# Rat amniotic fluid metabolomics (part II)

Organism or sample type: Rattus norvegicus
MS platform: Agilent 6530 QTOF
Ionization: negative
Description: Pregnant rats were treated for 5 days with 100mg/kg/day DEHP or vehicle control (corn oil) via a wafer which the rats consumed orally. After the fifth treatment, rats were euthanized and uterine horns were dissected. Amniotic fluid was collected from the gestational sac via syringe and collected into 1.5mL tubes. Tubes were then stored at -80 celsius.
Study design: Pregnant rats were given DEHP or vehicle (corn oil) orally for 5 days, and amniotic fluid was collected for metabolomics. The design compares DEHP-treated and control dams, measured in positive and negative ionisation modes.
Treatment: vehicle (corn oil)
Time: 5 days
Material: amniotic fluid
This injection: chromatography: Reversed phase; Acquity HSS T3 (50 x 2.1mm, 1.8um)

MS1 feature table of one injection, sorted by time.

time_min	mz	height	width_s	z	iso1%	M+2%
12.94	130.952	2.4e3	62	-	-	-
13.00	201.113	1.7e3	5	-	-	-
13.02	269.045	2.3e3	5	-	-	-
13.02	331.154	1.7e3	5	-	-	-
13.03	313.121	1.6e3	5	-	-	-
13.04	313.117	1.8e3	6	1	28	-
13.08	224.062	1.1e3	21	-	-	-
13.09	159.102	1.0e3	5	-	-	-
13.10	230.955	1.1e3	15	-	-	-
13.14	136.863	9.9e2	19	-	-	-
13.18	178.974	1.7e3	38	-	-	-
13.18	146.939	1.2e3	21	-	-	-
13.20	217.863	9.3e2	7	-	-	-
13.24	224.063	1.2e3	15	-	-	-
13.25	256.951	9.3e2	15	-	-	-
13.28	188.950	9.4e2	13	-	-	-
13.29	238.932	9.4e2	7	-	-	-
13.34	269.176	1.3e3	6	-	-	-
13.34	372.901	1.3e3	141	-	-	-
13.36	256.954	1.0e3	41	-	-	-
13.37	223.097	3.4e3	7	-	-	-
13.39	982.993	4.2e3	3	-	-	-
13.39	120.039	1.3e3	3	-	-	-
13.39	957.969	1.2e3	55	-	-	-
13.44	313.117	1.5e3	5	-	-	-
13.47	219.847	1.3e3	79	-	-	-
13.47	146.937	1.2e3	24	-	-	-
13.47	152.979	1.1e3	75	-	-	-
13.50	239.904	1.1e3	17	-	-	-
13.53	381.124	2.0e3	5	1	29	50
13.53	345.146	1.7e3	5	-	-	-
13.56	185.117	1.2e3	7	-	-	-
13.67	224.063	1.7e3	23	-	-	-
13.68	221.843	1.2e3	29	-	-	-
13.71	230.955	1.3e3	30	-	-	-
13.74	300.901	1.0e3	6	-	-	-
13.77	238.931	9.8e2	23	-	-	-
13.83	215.868	1.3e3	63	-	-	-
13.83	170.942	9.3e2	51	-	-	-
13.84	136.863	9.7e2	29	-	-	-
13.88	232.916	1.9e3	96	-	-	-
13.89	152.980	9.3e2	14	-	-	-
13.96	381.122	2.0e3	5	1	25	40
13.97	248.961	2.0e3	111	-	-	-
13.98	345.145	1.6e3	6	-	-	-
14.01	217.865	9.6e2	55	-	-	-
14.06	211.918	1.0e3	12	-	-	-
14.07	313.119	3.2e3	8	1	31	-
14.12	233.080	1.0e3	6	-	-	-
14.12	170.870	9.4e2	62	-	-	-
14.14	136.866	9.2e2	4	-	-	-
14.18	178.975	1.6e3	10	-	-	-
14.19	232.915	2.0e3	42	-	-	-
14.20	228.160	2.3e3	6	-	-	-
14.20	152.979	1.1e3	32	-	-	-
14.22	234.911	9.4e2	9	-	-	-
14.23	389.197	3.6e3	5	1	32	-
14.24	267.030	1.5e3	5	-	-	-
14.29	173.118	1.2e3	5	-	-	-
14.34	146.936	1.3e3	24	-	-	-
14.34	239.903	1.2e3	66	-	-	-
14.34	215.869	1.4e3	26	-	-	-
14.35	230.957	1.1e3	6	-	-	-
14.41	175.959	1.2e3	264	-	-	-
14.41	240.916	9.6e2	8	-	-	-
14.42	217.864	1.1e3	13	-	-	-
14.43	347.187	1.7e3	5	-	-	-
14.43	219.847	1.5e3	90	-	-	-
14.45	190.928	2.1e3	436	-	-	-
14.45	267.849	1.2e3	50	-	-	-
14.49	92.928	1.3e3	105	-	-	-
14.49	313.120	2.4e3	6	1	28	-
14.50	280.168	2.3e3	6	-	-	-
14.51	224.062	2.4e3	75	-	-	-
14.51	258.171	1.2e3	7	-	-	-
14.53	329.189	3.0e3	5	1	20	-
14.54	221.843	1.2e3	87	-	-	-
14.54	115.040	2.1e3	5	-	-	-
14.54	235.925	1.3e3	34	-	-	-
14.54	361.128	1.2e3	6	-	-	-
14.56	257.819	1.5e3	128	-	-	-
14.60	238.931	1.1e3	34	-	-	-
14.62	225.150	2.8e3	6	-	-	-
14.65	217.865	1.0e3	7	-	-	-
14.68	239.901	1.1e3	5	-	-	-
14.68	241.107	9.2e2	5	-	-	-
14.69	178.974	1.8e3	27	-	-	-
14.69	249.149	1.3e3	4	-	-	-
14.69	413.200	1.1e3	16	1	42	-
14.70	230.955	1.2e3	50	-	-	-
14.72	239.904	1.1e3	6	-	-	-
14.74	232.916	2.0e3	32	-	-	-
14.75	243.102	9.5e2	5	-	-	-
14.76	131.945	9.8e2	31	-	-	-
14.79	178.972	1.8e3	6	-	-	-
14.81	238.077	9.9e2	5	-	-	-
14.83	146.937	1.3e3	9	-	-	-
14.87	336.205	1.2e3	7	-	-	-
14.92	215.129	2.2e3	5	-	-	-
14.92	238.080	1.1e3	16	-	-	-
14.94	235.925	1.6e3	10	-	-	-
15.01	224.062	1.8e3	10	-	-	-
15.03	178.974	1.6e3	27	-	-	-
15.04	279.865	1.1e3	6	-	-	-
15.05	345.170	4.9e3	5	-	-	-
15.09	966.998	1.1e3	4	-	-	-
15.09	351.076	9.7e2	7	-	-	-
15.09	289.106	2.4e3	6	-	-	-
15.10	187.133	1.5e3	9	-	-	-
15.11	357.095	1.0e3	6	-	-	-
15.18	239.903	1.2e3	36	-	-	-
15.19	134.890	1.2e3	9	-	-	-
15.19	163.897	1.0e3	71	-	-	-
15.20	173.926	9.6e2	44	-	-	-
15.23	146.936	1.4e3	40	-	-	-
15.24	238.078	1.3e3	41	-	-	-
15.24	225.065	1.3e3	54	-	-	-
15.26	145.930	1.4e3	25	-	-	-
15.28	230.955	1.4e3	16	-	-	-
15.28	170.943	9.3e2	11	-	-	-
15.29	267.847	9.9e2	14	-	-	-
15.29	130.087	9.4e2	52	-	-	-
15.31	199.133	1.8e3	6	-	-	-
15.31	207.934	1.2e3	4	-	-	-
15.34	178.974	1.6e3	4	-	-	-
15.34	251.094	5.0e3	14	1	22	-
15.34	323.149	2.2e3	5	-	-	-
15.34	345.132	1.6e3	5	-	-	-
15.35	187.133	1.0e3	14	-	-	-
15.35	225.062	1.0e3	5	-	-	-
15.36	207.102	1.7e3	8	-	-	-
15.37	329.140	1.2e3	4	-	-	-
15.39	440.887	9.6e2	54	-	-	-
15.41	129.129	1.1e3	16	-	-	-
15.42	134.866	2.0e3	13	-	-	-
15.43	249.148	1.2e3	5	-	-	-
15.46	267.849	1.1e3	22	-	-	-
15.46	131.945	9.5e2	29	-	-	-
15.47	313.120	2.1e3	5	1	23	-
15.47	251.097	1.5e3	6	-	-	-
15.48	512.268	3.3e3	10	1	30	-
15.48	173.118	1.6e3	10	-	-	-
15.49	178.973	1.7e3	23	-	-	-
15.49	300.903	1.1e3	114	-	-	-
15.50	134.891	1.2e3	5	-	-	-
15.52	224.062	2.0e3	38	-	-	-
15.54	957.971	1.0e3	77	-	-	-
15.55	249.114	2.0e3	7	-	-	-
15.59	134.890	9.5e2	3	-	-	-
15.59	230.953	1.1e3	5	-	-	-
15.65	313.119	4.5e3	5	1	25	-
15.65	235.925	1.3e3	65	-	-	-
15.65	257.822	9.4e2	4	-	-	-
15.69	582.271	1.7e3	12	-	-	-
15.70	225.066	1.2e3	56	-	-	-
15.72	279.866	9.3e2	15	-	-	-
15.75	134.869	2.1e3	3	-	-	-
15.75	238.928	9.8e2	4	-	-	-
15.77	146.936	1.3e3	32	-	-	-
15.78	173.926	1.1e3	21	-	-	-
15.79	152.979	1.2e3	58	-	-	-
15.80	239.903	1.3e3	31	-	-	-
15.80	221.844	1.1e3	38	-	-	-
15.85	300.134	1.3e3	4	-	-	-
15.85	372.133	1.2e3	5	-	-	-
15.85	280.149	9.7e2	3	-	-	-
15.85	310.163	3.6e3	5	1	20	-
15.86	278.152	2.4e3	5	-	-	-
15.88	331.155	3.5e3	5	1	21	-
15.90	134.866	2.0e3	8	-	-	-
15.90	219.847	1.6e3	42	-	-	-
15.90	238.078	1.1e3	4	-	-	-
15.91	178.971	1.4e3	27	-	-	-
15.91	134.890	1.3e3	11	-	-	-
15.91	232.919	1.3e3	6	-	-	-
15.92	300.902	1.2e3	15	-	-	-
15.94	417.212	9.3e2	4	-	-	-
15.95	267.848	1.2e3	39	-	-	-
15.95	238.931	1.2e3	84	-	-	-
15.95	372.901	1.4e3	141	-	-	-
15.95	117.929	1.2e3	55	-	-	-
15.96	134.869	2.1e3	3	-	-	-
15.98	178.974	1.4e3	10	-	-	-
15.99	136.863	9.2e2	56	-	-	-
16.00	239.904	9.4e2	10	-	-	-
16.02	238.077	1.5e3	5	-	-	-
16.07	300.904	1.3e3	10	-	-	-
16.09	130.087	9.2e2	46	-	-	-
16.12	219.847	1.6e3	47	-	-	-
16.13	131.946	1.0e3	19	-	-	-
16.14	239.902	9.9e2	11	-	-	-
16.15	134.865	2.0e3	29	-	-	-
16.15	257.819	1.6e3	69	-	-	-
16.15	146.938	1.3e3	5	-	-	-
16.15	267.852	9.2e2	4	-	-	-
16.16	295.186	2.3e3	6	-	-	-
16.17	304.212	4.0e3	5	1	23	-
16.17	290.198	1.5e3	6	-	-	-
16.17	134.890	1.3e3	25	-	-	-
16.17	152.978	1.2e3	17	-	-	-
16.17	201.889	1.1e3	67	-	-	-
16.17	233.862	1.0e3	17	-	-	-
16.18	280.166	1.3e3	7	-	-	-
16.18	119.908	1.1e3	24	-	-	-
16.19	265.851	1.7e3	118	-	-	-
16.19	221.843	1.3e3	46	-	-	-
16.19	146.935	1.2e3	7	-	-	-
16.23	215.869	1.7e3	112	-	-	-
16.24	267.158	1.3e3	8	1	28	-
16.25	178.971	1.3e3	5	-	-	-
16.25	211.918	9.3e2	15	-	-	-
16.26	230.955	1.2e3	45	-	-	-
16.26	240.917	1.0e3	21	-	-	-
16.27	239.905	1.0e3	8	-	-	-
16.31	248.961	2.2e3	156	-	-	-
16.33	300.903	1.2e3	10	-	-	-
16.33	238.930	9.4e2	27	-	-	-
16.36	187.133	9.4e2	6	-	-	-
16.37	180.973	3.6e3	761	-	-	-
16.37	178.967	1.2e3	5	-	-	-
16.39	982.991	1.7e3	4	1	19	-
16.39	267.154	1.1e3	2	-	-	-
16.40	230.953	9.9e2	7	-	-	-
16.40	235.924	1.5e3	20	-	-	-
16.41	154.986	9.3e2	7	-	-	-
16.42	207.931	1.7e3	241	-	-	-
16.42	279.866	1.1e3	26	-	-	-
16.44	136.862	9.6e2	9	-	-	-
16.45	300.901	9.6e2	4	-	-	-
16.46	134.870	1.9e3	9	-	-	-
16.47	178.968	1.1e3	5	-	-	-
16.49	231.931	9.7e2	3	-	-	-
16.50	215.867	1.4e3	5	-	-	-
16.53	462.286	1.5e3	5	-	-	-
16.54	372.904	9.8e2	5	-	-	-
16.55	245.119	1.1e3	3	-	-	-
16.57	229.144	1.1e3	5	-	-	-
16.59	267.114	4.7e3	4	-	-	-
16.63	300.900	9.8e2	6	-	-	-
16.65	239.904	1.1e3	28	-	-	-
16.66	152.979	1.2e3	47	-	-	-
16.70	170.943	1.0e3	22	-	-	-
16.70	233.861	9.3e2	16	-	-	-
16.73	207.931	1.3e3	16	-	-	-
16.74	146.935	1.2e3	30	-	-	-
16.75	431.229	2.9e3	4	1	28	16
16.75	238.932	1.0e3	14	-	-	-
16.77	131.943	1.2e3	7	-	-	-
16.78	219.849	1.4e3	5	-	-	-
16.80	178.971	1.7e3	20	-	-	-
16.80	230.955	1.1e3	29	-	-	-
16.81	170.870	1.0e3	38	-	-	-
16.83	372.901	1.5e3	30	-	-	-
16.83	235.924	1.2e3	24	-	-	-
16.85	207.935	1.2e3	4	-	-	-
16.86	267.848	1.2e3	42	-	-	-
16.87	982.990	2.6e3	7	1	26	-
16.88	249.148	1.2e3	4	-	-	-
16.90	136.862	1.1e3	33	-	-	-
16.92	207.932	1.4e3	15	-	-	-
16.95	239.128	2.4e3	5	-	-	-
16.95	453.211	9.6e2	5	-	-	-
16.96	221.843	1.3e3	46	-	-	-
16.97	175.960	1.0e3	5	-	-	-
16.98	201.149	1.4e3	11	-	-	-
16.98	257.819	1.3e3	18	-	-	-
16.99	368.889	1.1e3	45	-	-	-
17.04	235.924	1.3e3	76	-	-	-
17.04	233.863	1.1e3	15	-	-	-
17.05	295.111	1.7e3	5	-	-	-
17.07	238.931	9.3e2	33	-	-	-
17.08	440.888	1.1e3	76	-	-	-
17.09	178.972	1.1e3	15	-	-	-
17.12	267.848	1.3e3	22	-	-	-
17.13	134.865	2.3e3	65	-	-	-
17.15	163.897	1.4e3	93	-	-	-
17.17	146.937	1.3e3	12	-	-	-
17.18	347.186	1.4e3	5	-	-	-
17.20	528.295	1.3e3	6	-	-	-
17.20	255.079	2.5e3	5	-	-	-
17.21	415.234	2.3e3	5	1	27	-
17.23	201.889	1.1e3	57	-	-	-
17.25	187.874	1.0e3	53	-	-	-
17.27	498.289	9.9e2	12	-	-	-
17.27	235.857	9.2e2	20	-	-	-
17.31	377.158	1.9e3	4	1	21	-
17.31	146.939	1.2e3	8	-	-	-
17.32	232.915	2.2e3	152	-	-	-
17.32	420.250	1.5e3	4	1	32	-
17.33	239.903	9.1e2	43	-	-	-
17.34	249.149	2.6e3	5	1	16	-
17.35	129.936	1.1e3	23	-	-	-
17.36	187.133	1.1e3	7	-	-	-
17.38	194.082	1.1e3	6	-	-	-
17.39	257.819	1.4e3	27	-	-	-
17.40	215.869	1.8e3	142	-	-	-
17.41	329.153	1.1e3	4	-	-	-
17.42	170.943	9.1e2	68	-	-	-
17.43	361.164	1.6e3	5	-	-	-
17.44	225.066	1.2e3	55	-	-	-
17.50	134.891	1.6e3	65	-	-	-
17.51	154.972	1.2e3	4	-	-	-
17.52	217.865	1.3e3	185	-	-	-
17.53	531.310	1.0e3	5	-	-	-
17.54	541.340	1.5e3	6	1	38	-
17.54	238.930	9.9e2	13	-	-	-
17.54	187.874	9.4e2	9	-	-	-
17.57	146.936	1.4e3	44	-	-	-
17.60	211.917	9.7e2	56	-	-	-
17.61	315.180	1.1e3	3	-	-	-
17.62	309.170	1.9e3	8	-	-	-
17.63	221.843	1.3e3	33	-	-	-
17.65	496.273	3.1e3	11	1	31	-
17.65	129.936	1.3e3	60	-	-	-
17.65	152.979	1.5e3	62	-	-	-
17.66	233.862	1.3e3	35	-	-	-
17.68	361.163	1.4e3	5	1	34	-
17.69	136.894	9.9e2	11	-	-	-
17.70	201.889	1.1e3	21	-	-	-
17.70	265.852	1.5e3	21	-	-	-
17.70	221.846	1.1e3	6	-	-	-
17.73	238.931	9.7e2	17	-	-	-
17.75	498.288	2.4e3	13	-	-	-
17.75	279.866	1.4e3	77	-	-	-
17.75	235.859	9.2e2	9	-	-	-
17.76	129.974	9.6e2	41	-	-	-
17.81	233.861	1.3e3	5	-	-	-
17.82	238.078	1.5e3	30	-	-	-
17.83	178.970	1.0e3	7	-	-	-
17.84	225.066	1.3e3	9	-	-	-
17.85	269.840	1.0e3	58	-	-	-
17.85	230.955	1.1e3	41	-	-	-
17.86	238.077	1.2e3	6	-	-	-
17.86	221.841	1.1e3	6	-	-	-
17.90	154.973	1.2e3	4	-	-	-
17.90	207.935	9.4e2	4	-	-	-
17.93	134.865	2.4e3	42	-	-	-
17.93	304.915	2.2e3	6	-	-	-
17.94	201.889	1.3e3	23	-	-	-
17.95	239.905	9.6e2	8	-	-	-
17.96	215.165	2.0e3	15	-	-	-
17.96	221.842	9.8e2	6	-	-	-
17.97	525.343	1.9e3	5	1	35	-
17.98	281.863	1.0e3	30	-	-	-
17.98	515.314	9.6e2	4	-	-	-
17.98	136.894	9.5e2	7	-	-	-
18.00	243.161	1.6e3	5	-	-	-
18.00	233.863	1.4e3	10	-	-	-
18.01	309.171	1.3e3	6	-	-	-
18.02	982.992	2.1e3	15	1	24	-
18.02	300.902	1.5e3	230	-	-	-
18.04	279.867	1.2e3	19	-	-	-
18.07	238.078	1.5e3	30	-	-	-
18.07	235.924	1.2e3	16	-	-	-
18.07	239.902	9.5e2	9	-	-	-
18.09	368.888	1.0e3	18	-	-	-
18.10	146.939	1.2e3	4	-	-	-
18.11	134.891	1.8e3	29	-	-	-
18.11	261.148	1.1e3	4	-	-	-
18.12	160.842	2.1e3	201	-	-	-
18.13	232.915	2.2e3	251	-	-	-
18.17	136.861	9.9e2	7	-	-	-
18.17	119.944	9.5e2	18	-	-	-
18.18	203.884	9.1e2	22	-	-	-
18.21	267.847	9.7e2	6	-	-	-
18.22	531.311	2.5e3	4	1	32	38
18.23	541.338	4.5e3	5	1	39	-
18.24	225.066	1.3e3	27	-	-	-
18.26	178.968	9.3e2	4	-	-	-
18.27	448.305	1.4e3	5	-	-	-
18.27	269.841	1.1e3	25	-	-	-
18.28	207.929	9.4e2	9	-	-	-
18.30	134.891	1.7e3	11	-	-	-
18.30	682.151	9.7e2	5	1	44	-
18.32	235.860	9.8e2	10	-	-	-
18.35	345.207	2.0e3	5	1	24	-
18.35	375.184	1.1e3	6	-	-	-
18.36	982.990	1.9e3	4	1	29	-
18.36	631.241	1.6e3	5	1	52	-
18.36	155.001	1.3e3	4	-	-	-
18.37	316.948	9.3e2	11	-	-	-
18.38	268.118	1.5e3	5	-	-	-
18.39	375.187	1.2e3	21	-	-	-
18.40	280.622	1.6e3	30	-	-	-
18.41	257.047	9.7e2	6	-	-	-
18.41	217.864	1.1e3	4	-	-	-
18.42	235.858	1.1e3	96	-	-	-
18.43	134.865	1.8e3	8	-	-	-
18.43	225.068	1.2e3	5	-	-	-
18.44	281.863	1.1e3	7	-	-	-
18.45	248.961	1.9e3	42	-	-	-
18.45	238.931	1.1e3	48	-	-	-
18.46	219.847	1.7e3	81	-	-	-
18.46	229.181	1.0e3	11	-	-	-
18.47	453.285	1.0e3	5	1	42	-
18.48	178.968	1.1e3	8	-	-	-
18.51	582.272	1.3e3	10	1	41	-
18.51	217.867	1.1e3	11	-	-	-
18.51	170.870	1.1e3	80	-	-	-
18.52	207.931	1.3e3	43	-	-	-
